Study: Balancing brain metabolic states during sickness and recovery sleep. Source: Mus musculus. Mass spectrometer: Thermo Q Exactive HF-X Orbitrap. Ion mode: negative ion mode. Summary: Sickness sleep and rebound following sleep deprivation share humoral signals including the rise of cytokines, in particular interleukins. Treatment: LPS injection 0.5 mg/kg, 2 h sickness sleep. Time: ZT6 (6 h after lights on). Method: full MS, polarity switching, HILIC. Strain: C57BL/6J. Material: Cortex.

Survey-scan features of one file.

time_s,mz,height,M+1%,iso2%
655,86.9682,2.5e6,-,-
655,350.8692,1.9e6,-,-
655,78.9647,1.0e6,-,-
655,94.9978,8.3e5,-,-
655,86.9698,5.4e5,-,-
656,174.9641,3.8e6,-,-
656,156.9607,3.1e6,-,-
656,350.9032,1.3e6,-,-
656,156.9512,1.1e6,-,-
656,156.9338,7.6e5,-,-
657,86.9813,2.0e6,-,-
657,286.8960,8.2e5,-,-
657,76.9791,4.3e5,-,-
658,156.9304,3.3e6,-,-
658,550.8413,1.5e6,-,-
658,879.8138,7.2e5,-,-
658,107.9631,5.1e5,-,-
658,305.0679,4.9e5,-,-
659,448.8960,4.4e5,-,-
660,174.9623,4.5e6,-,-
660,174.9972,1.5e6,-,-
660,135.9447,4.3e5,-,-
662,156.9496,2.0e6,-,-
664,173.0088,4.1e6,10,-
664,88.9878,1.5e6,-,-
664,374.8866,4.6e5,-,-
664,116.9639,3.7e5,-,-
665,261.1489,3.6e5,-,-
666,129.0189,2.1e6,-,-
666,85.0293,1.0e6,-,-
667,138.9702,3.1e6,-,-
667,174.9434,1.8e6,-,-
667,234.9351,6.7e5,-,-
667,207.1022,4.5e5,-,-
667,314.9341,2.8e5,-,-
668,967.7961,3.6e5,-,-
668,156.9361,2.8e5,-,-
669,201.4120,6.8e5,-,-
669,216.9248,5.3e5,-,-
669,403.8313,4.9e5,-,-
669,272.9325,4.6e5,-,-
670,194.9269,3.5e6,-,-
670,448.8872,2.2e6,-,-
670,174.9966,5.3e5,-,-
670,890.7865,3.1e5,-,-
672,93.0343,4.8e6,-,-
672,138.0193,3.6e6,-,-
672,98.9556,6.8e5,-,-
672,68.2317,3.8e5,-,-
672,68.2323,3.0e5,-,-
673,96.9693,4.6e6,-,-
673,174.9757,4.3e6,-,-
673,234.9354,8.9e5,-,-
673,254.9129,3.8e5,-,-
673,196.9229,3.5e5,-,-
674,372.9841,4.5e5,-,-
674,273.9229,4.3e5,-,-
674,116.9639,3.0e5,-,-
676,191.0193,2.8e6,-,-
676,275.0168,1.4e6,-,-
676,450.9804,9.7e5,-,-
677,89.0242,1.4e6,-,-
678,111.0084,8.2e5,-,-
678,103.9987,3.3e5,-,-
679,121.0292,4.4e6,-,-
679,143.1073,3.9e6,-,-
679,192.0227,2.7e6,-,-
679,442.0161,9.2e5,-,-
682,219.1749,4.8e6,-,-
682,129.0918,2.6e6,-,-
682,352.8991,9.8e5,-,-
682,116.9640,2.9e5,-,-
683,176.9354,2.4e6,-,-
683,174.9633,1.4e6,-,-
683,86.9811,4.8e5,-,-
683,147.0295,4.6e5,-,-
684,96.9693,4.0e6,-,-
684,191.0403,9.1e5,-,-
684,191.0244,8.4e5,-,-
684,173.0089,7.4e5,-,-
685,366.9828,2.3e6,12,-
685,95.0060,3.7e5,-,-
685,288.9864,3.0e5,-,-
686,147.0295,6.4e5,-,-
687,85.0293,6.8e5,-,-
687,604.0692,2.8e5,-,-
688,138.0193,3.8e6,-,-
688,129.0917,2.7e6,-,-
688,156.9422,9.9e5,-,-
688,129.0189,9.7e5,-,-
688,190.9986,8.1e5,-,-
688,394.8363,4.0e5,-,-
689,84.0089,2.0e6,-,-
689,350.9326,7.1e5,-,-
691,157.1229,4.9e6,-,-
691,74.9906,2.9e5,-,-
692,214.9362,3.4e6,-,-
692,147.0295,3.7e5,-,-
692,612.7571,3.4e5,-,-
693,168.9905,7.5e5,-,-
693,106.9644,7.4e5,-,-
693,528.8630,4.8e5,-,-
693,217.8929,3.8e5,-,-
694,121.0292,4.2e6,-,-
694,338.9879,2.2e6,6,-
694,514.9516,3.9e5,-,-
694,306.8749,3.2e5,-,-
695,205.0348,2.3e6,7,-
695,174.9385,2.2e6,-,-
695,174.9633,9.6e5,-,-
695,305.8747,7.6e5,37,-
695,129.0554,4.9e5,-,-
696,171.1387,2.1e6,-,-
696,326.8446,3.0e5,-,-
696,86.9811,3.0e5,-,-
697,174.9520,4.0e6,-,-
697,314.8989,3.7e6,-,-
697,156.9426,1.3e6,-,-
697,350.9079,7.2e5,-,-
697,490.8629,3.0e5,-,-
698,129.0917,2.6e6,-,-
698,151.0397,8.6e5,-,-
700,121.0292,4.5e6,-,-
700,174.9761,1.7e6,-,-
700,254.9225,5.0e5,-,-
701,176.9603,4.7e6,-,-
701,350.9366,2.8e5,-,-
702,87.0449,3.8e6,-,-
702,138.0193,3.6e6,-,-
702,129.0918,2.6e6,-,-
702,84.0089,1.9e6,-,-
703,96.9693,3.6e6,-,-
703,174.9523,3.5e6,-,-
703,230.5292,2.8e6,-,-
703,462.0660,1.8e6,19,-
703,129.0383,5.4e5,-,-
703,638.0301,5.3e5,-,-
704,173.0089,6.8e5,-,-
704,368.9986,5.5e5,-,-
704,94.0377,3.9e5,-,-
705,156.9293,6.9e5,-,-
705,174.9697,4.0e5,-,-
705,165.0189,3.7e5,-,-
706,157.1230,4.8e6,-,-
708,354.8785,5.9e5,-,-
708,166.0507,3.3e5,-,-
710,96.9693,3.4e6,-,-
710,432.8652,1.2e6,-,-
710,296.8815,7.1e5,22,20
710,147.9372,4.8e5,-,-
710,174.9975,3.5e5,-,-
711,174.9749,2.2e6,-,-
711,278.8711,4.1e5,-,-
711,454.8349,3.6e5,-,-
711,165.9511,3.0e5,-,-
712,101.0605,4.3e6,-,-
712,174.9364,1.7e6,-,-
712,156.9619,6.4e5,-,-
712,350.9732,3.4e5,-,-
713,219.1749,4.6e6,-,-
713,176.9603,3.8e6,-,-
713,214.9362,3.0e6,-,-
714,174.9607,2.4e6,-,-
714,112.0513,2.3e6,-,-
714,156.9496,6.6e5,-,-
714,202.9426,4.7e5,-,-
715,332.9095,1.4e6,-,-
715,350.9324,4.9e5,-,-
717,138.0193,3.9e6,-,-
717,174.9375,2.1e6,-,-
717,156.9296,6.6e5,-,-
717,350.8666,4.0e5,-,-
717,579.0261,2.8e5,-,-
717,521.9825,2.8e5,-,-
719,121.0292,4.4e6,-,-
719,158.9249,8.9e5,-,-
719,96.9598,8.7e5,-,-
719,514.9517,4.7e5,-,-
719,351.8954,2.9e5,-,-
720,143.1074,4.1e6,-,-
720,338.9880,2.1e6,9,-
720,129.0190,8.0e5,-,-
720,229.9534,3.3e5,-,-
721,168.9905,1.1e6,-,-
722,174.9385,1.8e6,-,-
722,334.8887,5.4e5,-,-
723,174.9750,2.0e6,-,-
723,156.9617,5.8e5,-,-
723,135.9447,3.8e5,-,-
723,350.9732,3.4e5,-,-
724,156.9423,6.3e5,-,-
724,237.0070,4.5e5,-,-
724,177.9253,2.9e5,-,-
725,121.0291,4.7e6,-,-
725,174.9519,2.4e6,-,-
726,129.0918,2.8e6,-,-
726,112.0513,2.0e6,-,-
728,101.0605,4.6e6,-,-
728,138.0193,4.1e6,-,-
728,191.0193,1.7e6,-,-
728,93.0011,1.2e6,-,-
729,174.9526,2.3e6,-,-
729,84.0089,2.0e6,4,-
729,96.9598,8.6e5,-,-
731,214.9361,2.6e6,-,-
731,236.9119,1.2e6,-,-
731,156.9295,5.4e5,-,-
731,350.8670,3.4e5,-,-
732,121.0291,4.3e6,-,-
732,174.9381,1.8e6,-,-
732,174.9142,2.9e5,-,-
733,121.0292,4.5e6,-,-
733,73.0293,2.7e6,-,-
734,112.0513,2.1e6,-,-
734,156.9421,6.8e5,-,-
736,101.0605,4.5e6,-,-
736,174.9619,1.7e6,-,-
738,170.9967,3.0e5,-,-
739,87.0449,3.6e6,-,-
739,96.9693,3.1e6,-,-
739,129.0918,2.8e6,-,-
739,214.9362,2.4e6,-,-
740,101.0605,4.4e6,-,-
740,174.9749,1.8e6,-,-
740,174.9649,3.6e5,-,-
740,350.9730,3.3e5,-,-
740,802.8032,2.9e5,-,-
741,143.1074,4.0e6,-,-
741,166.9933,1.4e6,-,-
741,115.0397,1.1e6,-,-
742,176.9604,3.2e6,-,-
742,112.0513,2.0e6,-,-
743,138.0193,3.7e6,-,-
744,157.1230,4.6e6,-,-
745,336.8680,2.5e6,-,-
747,73.0293,2.7e6,-,-
747,178.9148,1.3e6,11,-
747,512.8315,7.6e5,-,-
748,174.9371,1.6e6,-,-
748,174.9750,9.0e5,-,-
748,156.9298,5.1e5,-,-
748,174.9659,3.3e5,-,-
748,350.8666,3.2e5,-,-
750,87.0449,3.4e6,-,-
750,84.0089,1.6e6,-,-
750,358.8372,5.3e5,-,-
751,143.1073,3.7e6,-,-
752,121.0291,4.6e6,-,-
752,112.0513,2.4e6,-,-
757,121.0292,4.5e6,-,-
757,174.9521,1.9e6,-,-
757,174.9521,1.9e6,-,-
757,350.9097,4.8e5,-,-
757,174.9698,4.3e5,-,-
758,350.9077,5.0e5,-,-
759,138.0193,3.9e6,-,-
759,87.0449,3.5e6,-,-
760,101.0605,4.3e6,-,-
760,143.1073,3.7e6,-,-
760,129.0917,2.9e6,-,-
760,89.0242,1.4e6,-,-
760,275.8813,1.1e6,-,-
760,320.0616,8.0e5,17,-
760,272.8870,6.0e5,-,-
760,534.8695,4.4e5,-,-
760,165.0189,3.6e5,-,-
761,174.9524,1.7e6,-,-
761,174.9753,1.5e6,-,-
761,496.0254,9.4e5,13,-
762,73.0293,2.6e6,-,-
762,174.9382,9.3e5,-,-
762,105.0554,4.8e5,-,-
763,902.7570,3.5e5,-,-
765,87.0449,3.5e6,-,-
765,174.9517,1.9e6,-,-
765,156.9615,4.8e5,-,-
765,350.9743,3.0e5,49,-
766,143.1074,3.6e6,-,-
768,93.0344,4.9e6,-,-
768,237.9073,7.8e5,-,-
770,218.8981,2.9e5,-,-
771,94.9901,4.5e6,-,-
771,143.1074,3.7e6,-,-
771,264.1600,3.9e5,-,-
775,121.0292,4.8e6,-,-
775,134.0469,1.7e6,-,-
776,129.0918,2.6e6,-,-
776,174.9389,9.6e5,-,-
777,84.0089,2.0e6,-,-
777,93.0011,1.1e6,-,-
778,112.9370,1.0e6,-,-
778,256.8709,5.6e5,-,-
778,350.9077,4.3e5,-,-
778,196.8944,4.2e5,-,-
779,96.9694,2.9e6,-,-
779,726.7935,2.4e6,-,-
779,174.9607,1.7e6,-,-
779,350.9320,4.2e5,-,-
779,288.9006,3.4e5,-,-
779,276.8797,3.3e5,-,-
780,129.0918,2.7e6,-,-
780,281.2479,4.7e5,-,-
782,138.0193,3.9e6,-,-
784,176.9604,2.8e6,-,-
784,214.9362,1.9e6,-,-
785,87.0449,3.6e6,-,-
785,317.8733,1.3e6,-,-
786,101.0605,4.8e6,-,-
786,143.1074,3.6e6,-,-
786,174.9377,1.3e6,-,-
786,156.9420,5.0e5,-,-
786,158.4330,3.1e5,-,-
788,350.9089,4.5e5,-,-
788,156.9301,4.3e5,-,-
788,889.8015,3.9e5,-,-
789,94.9901,3.8e6,-,-
789,73.0293,2.7e6,-,-
790,84.0089,2.0e6,-,-
790,727.7957,2.9e5,-,-
791,89.0242,1.4e6,-,-
793,121.0292,4.8e6,-,-
793,102.0558,8.7e5,-,-
793,801.8206,3.6e5,-,-
793,174.9679,2.8e5,-,-
794,101.0606,4.3e6,-,-
794,87.0449,3.7e6,-,-
794,214.9362,1.9e6,-,-
795,94.9900,3.5e6,-,-
797,138.0193,3.9e6,-,-
797,176.9603,2.6e6,-,-
797,174.9524,1.6e6,-,-
798,73.0293,2.8e6,-,-
798,156.9612,4.2e5,-,-
798,106.0408,2.9e5,-,-
799,174.9748,1.3e6,-,-
799,234.9354,6.0e5,-,-
799,350.9322,3.5e5,-,-
802,121.0292,4.4e6,-,-
802,138.0193,3.6e6,-,-
802,350.9078,4.5e5,-,-
802,397.8393,3.9e5,-,-
802,350.9726,2.9e5,-,-
803,129.0918,2.7e6,-,-
803,174.9397,5.3e5,-,-
806,96.9693,2.8e6,-,-
806,112.0513,2.4e6,-,-
806,156.9421,4.6e5,-,-
807,143.1074,3.7e6,-,-
807,87.0449,3.6e6,-,-
807,174.9518,1.7e6,-,-
807,174.9380,1.0e6,-,-
807,350.9073,4.6e5,-,-
808,138.0193,4.0e6,-,-
808,174.9526,1.8e6,-,-
808,174.9757,1.3e6,-,-
808,156.9426,5.6e5,-,-
808,350.9100,4.7e5,-,-
809,94.9901,3.6e6,-,-
809,174.9696,3.8e5,-,-
812,219.1749,3.9e6,-,-
812,93.0011,1.2e6,-,-
812,89.0242,1.2e6,-,-
812,152.0350,5.9e5,-,-
812,145.0979,4.6e5,-,-
813,176.9603,2.3e6,-,-
813,174.9372,1.3e6,-,-
815,129.0918,2.7e6,-,-
815,350.9323,3.5e5,-,-
817,134.0468,1.7e6,-,-
817,158.9250,1.0e6,-,-
817,174.9619,9.7e5,-,-
820,174.9632,4.6e5,-,-
821,238.8599,3.4e5,-,-
821,156.9613,3.0e5,-,-
822,87.0449,3.7e6,-,-
822,84.0089,2.5e6,-,-
823,590.8190,4.9e6,3,5
823,143.1074,3.7e6,-,-
823,96.9694,2.8e6,-,-
823,414.8549,1.4e6,-,-
823,174.9745,1.1e6,-,-
823,478.7898,6.4e5,-,-
823,198.9079,4.5e5,-,-
824,512.8315,6.3e5,-,-
825,157.1231,4.7e6,-,-
825,238.8856,7.2e5,-,-
825,209.8928,3.2e5,-,-
826,198.9081,8.3e5,-,-
826,297.8746,3.2e5,-,-
827,78.9589,4.8e6,-,-
827,398.8235,4.2e6,-,-
827,84.0089,1.7e6,-,-
829,176.9604,2.0e6,-,-
829,174.9526,1.6e6,-,-
829,174.9382,1.1e6,-,-
830,494.8211,2.1e6,-,-
830,670.7856,1.1e6,-,-
830,516.8028,3.9e5,-,-
830,227.2012,3.3e5,-,-
831,132.0298,4.1e5,-,-
